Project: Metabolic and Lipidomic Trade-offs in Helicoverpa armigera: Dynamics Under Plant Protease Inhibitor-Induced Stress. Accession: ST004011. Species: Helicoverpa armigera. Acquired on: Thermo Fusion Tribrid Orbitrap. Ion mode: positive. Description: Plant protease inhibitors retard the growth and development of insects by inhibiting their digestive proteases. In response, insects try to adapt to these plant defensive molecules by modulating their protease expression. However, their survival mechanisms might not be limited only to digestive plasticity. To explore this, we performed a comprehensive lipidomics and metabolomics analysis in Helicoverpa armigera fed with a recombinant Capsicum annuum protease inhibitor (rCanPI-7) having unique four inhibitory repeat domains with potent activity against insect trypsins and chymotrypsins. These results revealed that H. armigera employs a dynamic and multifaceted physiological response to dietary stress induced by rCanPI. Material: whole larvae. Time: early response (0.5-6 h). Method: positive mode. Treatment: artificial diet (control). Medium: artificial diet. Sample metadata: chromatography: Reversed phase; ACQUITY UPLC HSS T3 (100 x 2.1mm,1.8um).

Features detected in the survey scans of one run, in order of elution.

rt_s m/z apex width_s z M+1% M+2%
356 441.3726 6.3e6 15 1 32 5
356 405.3515 4.2e6 13 1 30 5
356 518.4206 2.7e6 15 1 38 6
356 539.3498 1.7e6 13 1 33 5
356 501.3938 1.7e6 15 1 34 6
356 379.2818 1.5e6 17 1 22 4
358 624.4837 2.3e6 32 1 39 5
386 521.3602 1.6e6 13 1 34 -
410 456.4048 2.0e6 16 1 31 5
412 455.3344 4.4e6 13 1 27 4
412 527.3368 1.5e6 31 1 36 7
413 814.5597 3.0e6 36 1 48 -
413 812.5438 2.2e6 33 1 48 -
413 682.5257 1.7e6 15 1 41 -
413 608.4887 1.4e6 26 1 39 7
413 613.4441 1.3e6 26 1 37 -
428 816.5751 4.8e6 28 1 49 -
428 838.5570 2.3e6 13 1 47 13
432 434.3629 1.9e7 15 1 30 4
432 357.3150 8.4e6 15 1 27 4
432 439.3181 3.4e6 15 1 30 5
432 339.3044 2.7e6 15 1 26 4
434 456.4411 2.5e7 15 1 30 5
434 796.5490 1.7e6 19 1 49 -
439 381.2974 3.1e6 15 1 20 2
450 703.5258 1.4e6 15 1 47 -
460 818.5910 1.5e6 35 1 50 17
463 413.2662 1.5e6 28 1 25 4
465 391.2842 3.7e6 15 1 26 3
465 925.5205 3.0e6 26 1 49 15
465 546.3461 1.5e6 11 1 30 4
467 942.5471 1.2e6 22 1 46 14
471 814.5596 1.2e6 32 1 52 -
478 796.5489 3.5e6 28 1 50 -
480 798.5643 5.8e6 23 1 47 13
486 528.4987 1.5e6 20 1 35 7
506 671.4859 4.3e6 22 1 44 -
508 484.4726 8.6e7 19 1 33 6
508 615.4596 3.8e6 11 1 41 -
508 705.5415 1.5e6 15 1 43 -
510 666.5306 8.6e6 13 1 45 -
510 632.3946 3.0e6 13 1 46 10
510 610.5042 3.0e6 15 1 38 -
510 617.4759 1.9e6 7 1 40 5
510 615.3681 1.4e6 13 1 46 12
510 575.4670 1.4e6 11 1 39 -
512 668.5468 2.9e6 22 1 44 10
515 675.6761 1.5e7 9 1 47 11
515 774.5649 1.7e6 22 1 50 13
517 934.6404 2.0e7 9 1 62 20
517 338.3415 1.1e7 13 1 22 3
517 939.5953 4.8e6 9 1 59 19
519 772.5489 1.2e6 17 1 47 -
521 673.5017 4.5e6 22 1 43 10
525 431.1787 2.6e7 13 1 28 4
525 800.5804 3.9e6 30 1 50 -
525 707.5572 1.4e6 28 1 43 -
527 798.5645 7.3e6 22 1 51 -
536 381.3726 4.0e6 13 1 25 3
538 687.5311 1.3e7 11 1 45 9
538 709.5128 1.7e6 13 1 45 11
541 556.5300 2.1e6 13 1 36 7
543 612.5199 2.4e6 24 1 40 8
552 647.4862 1.5e6 39 1 41 -
552 736.4913 1.4e6 15 1 46 11
554 502.4254 1.1e7 11 1 34 6
554 507.3807 2.6e6 11 1 36 6
554 425.3776 1.2e6 11 1 35 -
556 778.5383 9.3e6 17 1 50 13
556 645.4702 1.6e6 17 1 39 -
560 671.4860 2.1e6 19 1 46 -
560 649.5022 1.7e6 19 1 42 10
560 666.5305 1.4e6 30 1 43 -
564 800.5802 6.7e6 25 1 50 -
564 675.5173 4.7e6 27 1 43 11
564 556.5300 4.1e6 15 1 36 7
566 615.4986 1.5e6 15 1 42 9
567 655.4913 3.6e6 17 1 44 11
567 559.4722 2.3e6 30 1 37 8
567 774.5647 1.8e6 27 1 46 -
567 650.5358 1.5e6 15 1 43 9
569 673.5279 4.9e6 17 1 40 -
569 599.4648 2.7e6 28 1 42 8
569 670.5624 1.7e6 27 1 44 10
569 577.4828 1.7e6 17 1 38 7
577 653.4753 4.6e6 15 1 38 -
577 728.5227 3.2e6 21 1 43 10
577 648.5199 2.5e6 15 1 40 -
577 631.4930 1.9e6 23 1 39 -
579 663.5306 6.3e6 13 1 38 10
581 512.5040 3.4e8 13 1 34 6
581 689.5463 9.6e6 17 1 45 10
581 534.4857 1.4e6 11 1 30 -
583 512.4865 2.3e6 11 1 43 -
587 754.5382 1.7e7 17 1 47 12
587 804.5541 8.7e6 13 1 55 15
587 657.5069 2.3e6 11 1 45 11
587 776.5205 1.8e6 13 1 43 -
588 597.4490 3.1e6 13 1 42 -
588 711.5285 2.2e6 17 1 48 12
588 782.4704 1.2e6 9 1 44 -
590 738.5070 5.8e7 13 1 45 12
590 431.3518 8.0e6 13 1 29 4
590 575.4668 5.7e6 13 1 34 5
590 760.4889 3.6e6 13 1 45 -
590 633.4966 3.0e6 13 1 39 7
590 447.3467 1.6e6 20 1 34 -
594 780.5544 4.5e8 13 1 49 14
594 802.5355 3.1e7 13 1 52 6
594 592.4934 1.1e7 16 1 41 -
594 852.5599 3.1e6 13 1 56 14
594 870.5231 2.6e6 15 1 43 10
594 803.0373 1.7e6 11 1 32 -
594 781.5141 1.5e6 11 1 23 -
594 818.5101 1.2e6 11 1 44 15
596 675.5435 4.0e7 11 1 39 9
596 697.5256 3.2e6 11 1 46 -
598 409.4038 2.2e6 16 - - -
599 584.5612 1.4e6 16 1 35 -
599 591.4985 1.3e6 17 - - -
605 535.4720 1.6e6 28 1 38 7
605 617.5144 1.5e6 17 1 44 11
605 607.4933 1.3e6 21 1 42 11
605 657.5073 1.2e6 22 - - -
607 553.4827 1.5e6 13 1 37 -
607 687.5437 1.4e6 19 1 41 -
609 717.5542 4.3e6 19 1 41 11
609 764.5437 3.4e6 17 1 45 11
609 615.4983 1.8e6 15 1 43 -
609 688.4913 1.6e6 15 1 44 9
610 650.5356 1.7e7 15 1 43 8
610 655.4909 8.9e6 17 1 42 5
610 768.5540 4.9e6 19 1 49 13
610 596.5251 4.8e6 19 - - -
610 579.4984 4.2e6 17 1 37 8
610 878.5754 3.6e6 26 1 55 15
610 601.4804 3.4e6 19 1 40 8
610 691.5625 1.5e6 36 - - -
612 629.4753 1.2e6 19 1 45 -
614 743.5416 2.7e6 13 1 21 4
614 633.5089 2.3e6 17 1 44 -
618 752.5203 2.9e6 11 1 46 -
620 730.5385 4.1e7 15 1 45 11
620 561.4877 4.6e6 24 1 45 -
620 778.5361 4.0e6 11 1 46 -
620 396.4198 2.2e6 11 - - -
622 762.5045 7.7e6 9 1 39 -
622 568.4936 4.4e6 23 1 37 -
622 659.5118 3.6e6 11 1 49 -
622 677.5599 1.8e6 11 1 49 11
622 802.5960 1.6e6 16 - - -
624 756.5537 8.3e7 28 1 46 12
624 714.5068 7.0e7 9 1 46 10
624 806.5697 5.2e6 7 1 49 -
624 551.4671 3.3e6 19 1 47 -
624 736.4893 2.6e6 11 1 42 -
624 832.5843 1.2e6 9 - - -
625 740.5226 2.7e8 11 1 45 12
625 689.5592 5.3e6 19 1 46 -
625 202.0776 2.1e6 10 - - -
625 462.1465 2.0e6 251 - - -
625 599.5034 1.9e6 9 1 41 -
627 782.5702 1.6e9 24 1 48 13
627 584.5610 1.2e6 14 1 34 -
630 782.6133 7.7e6 26 - - -
630 782.6254 3.2e6 21 - - -
630 782.6491 1.7e6 21 - - -
632 786.5812 6.3e6 22 - - -
632 719.5709 3.2e6 21 1 47 -
634 782.6373 2.0e6 20 - - -
634 782.4916 1.8e6 12 - - -
634 782.6612 1.2e6 19 - - -
635 701.5591 3.1e7 19 1 41 10
635 782.5376 2.2e7 12 1 45 8
635 782.5281 1.4e7 19 1 68 13
635 783.5296 6.4e6 21 1 28 -
635 596.5253 5.2e6 17 - - -
635 782.5160 4.4e6 21 1 42 -
635 782.5035 3.7e6 17 1 47 -
635 577.4828 2.5e6 38 1 51 -
635 789.1031 1.8e6 15 1 45 -
635 776.1189 1.6e6 15 - - -
635 702.5070 1.5e6 15 1 55 -
635 731.5713 1.4e6 22 1 51 -
637 793.5582 2.2e6 27 2 121 -
637 570.5094 1.5e6 19 1 46 -
639 880.5908 1.1e7 19 - - -
639 805.0538 2.5e6 21 - - -
639 1184.3410 2.3e6 15 2 147 -
639 796.5921 2.2e6 14 1 45 -
641 626.5354 5.1e6 17 1 39 -
641 597.5287 1.9e6 17 - - -
641 794.5637 1.7e6 26 - - -
641 1196.3358 1.2e6 19 - - -
646 661.5278 2.0e7 14 1 37 9
646 881.5948 4.4e6 19 1 31 -
646 863.5656 2.2e6 19 1 61 -
646 1194.8179 1.8e6 14 1 115 -
646 961.7532 1.2e6 21 - - -
648 744.5538 2.7e7 16 1 47 13
648 652.5510 1.0e7 19 1 43 10
648 728.5230 3.6e6 12 1 45 -
648 657.5062 2.3e6 9 1 41 -
648 510.4878 1.6e6 12 1 45 -
648 603.5346 1.2e6 19 - - -
649 540.5350 1.5e8 11 1 39 7
649 804.5512 4.1e7 24 1 50 14
649 594.5091 5.4e6 38 1 44 -
649 808.5850 5.1e6 14 1 46 11
649 690.5075 2.5e6 12 1 42 -
649 534.4880 2.2e6 11 1 32 -
649 872.5377 1.6e6 12 1 52 -
649 820.5261 1.5e6 21 1 42 -
649 766.5360 1.4e6 12 1 51 -
649 792.5504 1.2e6 9 - - -
651 770.5698 2.1e7 12 1 47 11
651 724.5282 2.7e6 12 1 44 -
653 788.5426 2.3e6 12 1 47 -
653 703.5388 2.2e6 14 1 36 -
653 566.5507 2.1e6 14 1 36 -
653 960.7491 1.6e6 29 - - -
655 716.5228 2.4e8 10 1 42 11
655 738.5048 7.7e6 9 1 46 -
655 706.5388 2.0e6 12 1 33 -
655 962.7650 1.8e6 16 1 59 21
655 575.5034 1.5e6 10 - - -
656 725.5568 2.8e6 12 1 42 -
656 724.5721 2.7e6 12 1 52 44
658 703.5751 1.5e8 12 1 43 10
660 742.5384 2.3e8 14 1 45 12
660 764.5200 5.4e6 14 1 49 -
660 733.5849 2.7e6 14 1 48 11
662 732.5540 2.9e7 10 1 45 10
662 715.5753 4.3e6 14 1 41 9
662 606.5093 1.6e6 10 1 37 -
662 742.5779 1.4e6 14 - - -
663 745.5852 1.3e7 15 1 49 10
665 758.5698 1.0e9 17 1 46 12
665 780.5524 1.5e7 31 1 47 -
665 279.2317 3.1e6 14 1 15 -
665 628.5511 2.2e6 10 1 30 -
665 769.5593 1.7e6 14 2 66 -
665 601.5188 1.4e6 12 1 47 -
667 758.6103 5.8e6 15 1 39 -
667 758.6220 2.2e6 22 - - -
668 768.5545 1.5e6 29 - - -
670 632.5248 5.7e6 12 1 38 10
670 654.5667 2.6e6 22 1 48 -
672 784.5855 1.0e9 26 1 47 13
672 687.5437 2.7e6 17 1 44 -
672 785.6307 2.3e6 26 - - -
672 783.0719 1.4e6 22 - - -
672 675.5437 1.2e6 20 - - -
673 784.5527 1.0e7 14 1 37 10
673 784.5432 8.6e6 19 1 45 12
673 784.5308 2.6e6 19 1 50 -
673 518.4929 1.9e6 14 1 43 -
673 798.6087 1.2e6 12 1 63 -
675 785.5451 3.7e6 22 1 27 -
675 705.5550 1.4e6 14 1 44 -
675 1174.3572 1.2e6 19 2 140 -
677 730.5382 8.2e6 15 1 53 -
677 705.5922 3.3e6 17 1 46 15
679 806.5668 1.9e7 26 1 48 -
679 795.5759 1.9e6 19 2 101 -
679 700.5280 1.3e6 14 1 35 -
679 744.5960 1.3e6 35 - - -
685 747.5731 5.3e6 12 1 22 -
685 808.5718 2.1e6 26 - - -
685 750.5443 1.9e6 12 1 46 -
687 718.5383 6.3e7 11 1 42 11
687 810.6006 2.0e7 17 1 44 13
687 582.5091 6.0e6 10 1 36 5
687 740.5215 3.1e6 12 1 41 -
687 729.5616 1.3e6 7 - - -
689 747.6010 2.2e7 12 1 45 12
689 717.5906 1.7e7 18 1 44 10
691 726.5434 3.0e7 11 1 43 -
691 689.5592 2.0e7 9 1 41 9
691 538.5193 9.6e6 11 1 40 7
691 608.5248 7.5e6 19 - - -
691 562.5193 6.0e6 12 1 43 7
691 752.5591 5.6e6 9 1 41 -
691 520.5088 5.3e6 11 1 27 -
691 944.7552 3.3e6 19 1 63 -
691 751.5724 3.0e6 18 1 51 78
691 728.6034 2.6e6 11 - - -
692 729.5905 9.0e7 18 1 48 10
692 759.5992 3.6e6 19 1 66 13
696 744.5539 2.0e8 14 1 47 11
696 634.5407 2.0e8 12 1 43 10
696 766.5355 5.7e6 19 1 51 13
696 617.5140 5.5e6 12 1 41 8
696 609.5284 3.0e6 17 1 26 -
696 599.5031 1.8e6 12 1 35 -
698 772.5850 6.2e7 14 1 48 13
698 728.5592 1.7e7 12 - - -
698 639.4954 1.2e7 12 1 42 8
698 770.5695 8.4e6 14 1 48 -
698 752.6030 2.7e6 12 1 41 12
698 730.5662 1.8e6 12 - - -
698 337.2733 1.8e6 10 1 25 -
700 279.2316 7.5e6 12 1 20 2
700 655.4701 1.4e6 12 1 54 -
700 532.4394 1.2e6 10 1 32 -
701 568.5662 5.8e7 10 1 38 9
701 490.4253 1.9e7 10 1 35 6
701 473.3987 6.6e6 12 1 37 6
703 798.6005 4.9e6 16 1 49 12
703 749.6174 3.3e6 14 1 50 10
703 596.5249 2.4e6 10 1 34 -
703 794.5660 1.6e6 23 - - -
703 719.6075 1.4e6 12 1 44 -
705 537.5353 1.8e6 9 1 42 -
706 734.5694 1.1e7 12 1 42 12
706 594.5821 4.4e6 17 1 40 12
706 760.5445 2.6e6 14 - - -
706 946.7705 2.2e6 12 1 66 -
708 760.5853 3.5e8 17 1 45 12
710 707.4903 1.3e6 12 1 41 -
712 663.4538 1.3e8 15 1 47 11
712 680.4803 1.1e8 15 1 46 11
712 773.6168 9.1e6 19 1 47 -
712 546.5244 4.1e6 17 1 37 -
712 685.4355 2.9e6 14 1 55 13
712 582.5454 1.6e6 14 1 53 -
713 731.6062 2.0e8 17 1 46 11
713 753.5884 5.0e6 17 1 46 10
713 762.6194 1.6e6 20 1 34 -
718 728.5591 7.2e7 12 1 48 -
718 743.6061 4.3e6 19 1 34 9
718 786.6444 3.2e6 8 1 46 -
718 750.5410 3.0e6 12 1 42 -
718 761.6184 2.8e6 12 - - -
718 775.6234 1.2e6 15 1 17 -
720 812.6163 2.7e7 22 1 54 16
720 809.5861 6.8e6 31 - - -
720 786.5461 1.8e6 19 1 48 -
722 786.6012 7.4e8 22 1 48 12
722 610.5405 5.6e7 14 1 40 10
722 787.5603 2.6e6 19 - - -
722 650.5356 2.1e6 10 1 38 -
724 746.5697 3.1e7 15 1 46 10
724 730.5751 2.7e7 15 1 41 11
724 615.4960 3.7e6 26 1 37 -
724 337.2735 2.8e6 14 1 22 -
724 584.5613 2.0e6 12 - - -
724 676.5510 1.8e6 10 1 51 -
724 313.2735 1.8e6 12 1 18 -
724 575.5034 1.7e6 14 1 41 -
725 786.5674 3.2e6 29 1 56 -
727 636.5563 1.5e8 15 1 43 10
727 339.2891 1.6e6 17 1 23 -
729 641.5116 7.9e6 22 1 47 12
729 754.5748 7.6e6 24 1 46 -
729 601.5194 3.7e6 15 1 41 8
729 619.5297 3.0e6 15 1 36 11
729 600.5198 2.9e6 14 - - -
729 920.7556 1.5e6 17 1 57 -
729 780.6532 1.4e6 12 1 48 20
730 566.5507 1.9e7 14 1 39 6
730 548.5401 6.6e6 12 1 45 7
730 590.5507 3.7e6 15 1 44 8
730 763.6333 1.2e6 17 - - -
732 734.6263 6.6e6 16 1 23 6
732 810.5877 1.6e6 31 - - -
732 588.5329 1.4e6 17 1 51 -
735 775.6329 1.7e7 18 - - -
735 808.5827 1.4e7 33 - - -
735 742.5750 3.9e6 14 1 51 -
735 926.7446 2.5e6 18 1 59 -
735 780.6335 1.2e6 10 1 42 -
737 774.6015 2.3e7 16 1 47 12
737 876.5704 1.4e6 18 1 44 -
741 776.6366 7.5e6 18 - - -
741 624.5565 2.9e6 12 1 40 9
742 745.6223 2.3e7 18 1 44 12
742 757.6222 1.5e7 23 1 47 -
742 788.6341 2.0e6 14 - - -
742 744.5918 1.9e6 12 1 40 -
742 752.5576 1.3e6 31 - - -
742 654.6037 1.3e6 12 1 51 -
744 565.5671 3.4e6 12 1 40 9
744 1160.0041 3.1e6 7 1 80 33
744 293.2475 2.0e6 16 1 21 -
744 604.5669 1.9e6 12 1 40 9
744 657.5071 1.3e6 9 1 45 -
746 652.5517 1.6e7 12 1 43 9
746 591.4965 3.7e6 11 1 40 -
746 574.5563 2.7e6 12 1 42 10
746 610.5774 2.6e6 16 1 45 -
746 592.5670 1.4e6 14 1 50 -
748 596.5982 4.5e7 13 1 42 9
748 617.5121 8.0e6 13 1 37 9
748 586.5411 4.3e6 13 1 39 6
748 678.5674 3.6e6 13 1 48 -
748 1186.0197 3.3e6 9 1 80 39
748 580.5668 2.3e6 13 1 37 9
748 551.5039 2.2e6 13 1 45 -
750 612.5568 4.1e7 13 1 41 8
